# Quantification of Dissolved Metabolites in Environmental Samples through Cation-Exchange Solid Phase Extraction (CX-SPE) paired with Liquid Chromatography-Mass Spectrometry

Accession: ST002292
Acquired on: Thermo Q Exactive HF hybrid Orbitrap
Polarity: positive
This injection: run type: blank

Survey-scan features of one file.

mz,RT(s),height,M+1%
561.081,484,2.3e4,-
112.039,484,1.7e4,-
170.027,484,1.6e4,-
67.030,486,1.6e4,-
166.086,486,1.6e4,-
227.448,487,2.1e4,-
150.091,487,1.4e4,-
216.096,488,2.5e4,-
369.599,488,2.1e4,-
563.079,488,1.9e4,-
104.107,488,1.6e4,-
524.216,489,4.1e4,-
68.050,489,2.6e4,-
185.165,489,2.1e4,-
131.126,489,2.1e4,-
117.102,489,1.6e4,-
525.105,489,1.6e4,-
540.534,489,1.4e4,-
153.066,490,1.7e4,-
224.092,490,1.5e4,-
178.986,490,1.4e4,-
578.274,491,7.9e4,-
154.050,491,2.5e4,-
335.158,491,2.1e4,-
130.061,491,2.0e4,-
351.991,491,1.9e4,-
227.175,491,1.8e4,-
114.055,491,1.7e4,-
371.229,491,1.7e4,-
352.259,491,1.6e4,-
92.071,491,1.6e4,-
300.201,491,1.5e4,-
202.180,491,1.5e4,-
212.323,491,1.3e4,-
410.183,492,1.8e4,-
89.060,492,1.7e4,-
156.102,492,1.7e4,-
189.073,493,1.7e4,-
410.374,494,1.6e4,-
424.186,495,1.2e5,-
279.157,495,1.0e5,-
262.142,495,1.0e5,-
289.177,495,9.2e4,-
96.081,495,8.9e4,-
299.161,495,8.2e4,-
297.158,495,8.1e4,-
185.129,495,7.7e4,-
162.112,495,7.6e4,-
181.170,497,1.7e4,-
88.022,497,1.6e4,-
217.089,498,1.8e4,-
590.063,498,1.8e4,-
233.112,498,1.6e4,-
522.248,498,1.6e4,-
497.118,499,3.6e4,-
170.100,499,2.0e4,-
82.049,499,1.8e4,-
226.108,499,1.7e4,-
220.133,499,1.5e4,-
124.897,500,3.1e4,-
124.039,500,1.9e4,-
126.895,501,3.5e4,-
496.119,501,2.6e4,-
341.086,501,1.9e4,-
526.096,501,1.9e4,-
101.108,501,1.8e4,-
134.117,501,1.7e4,-
108.081,501,1.7e4,-
94.053,501,1.5e4,-
136.994,501,1.4e4,-
549.071,502,5.9e4,-
547.073,502,5.8e4,-
337.983,502,5.5e4,-
335.986,502,4.5e4,-
146.081,502,2.1e4,-
257.152,503,5.8e4,-
385.196,503,3.4e4,-
126.077,503,3.4e4,-
602.661,503,2.1e4,-
132.056,503,1.9e4,-
392.671,503,1.8e4,-
717.127,503,1.5e4,-
284.196,503,1.5e4,-
105.045,504,1.0e5,-
142.123,504,2.9e4,-
313.996,504,2.6e4,-
195.113,504,2.2e4,-
379.171,504,2.1e4,-
421.173,504,2.0e4,-
169.097,504,1.8e4,-
140.034,504,1.6e4,-
226.210,505,2.1e4,-
140.057,505,2.0e4,-
227.444,505,2.0e4,-
148.112,505,1.9e4,-
233.915,505,1.8e4,-
525.220,505,1.7e4,-
318.300,505,1.7e4,-
232.137,505,1.6e4,-
312.040,505,1.6e4,-
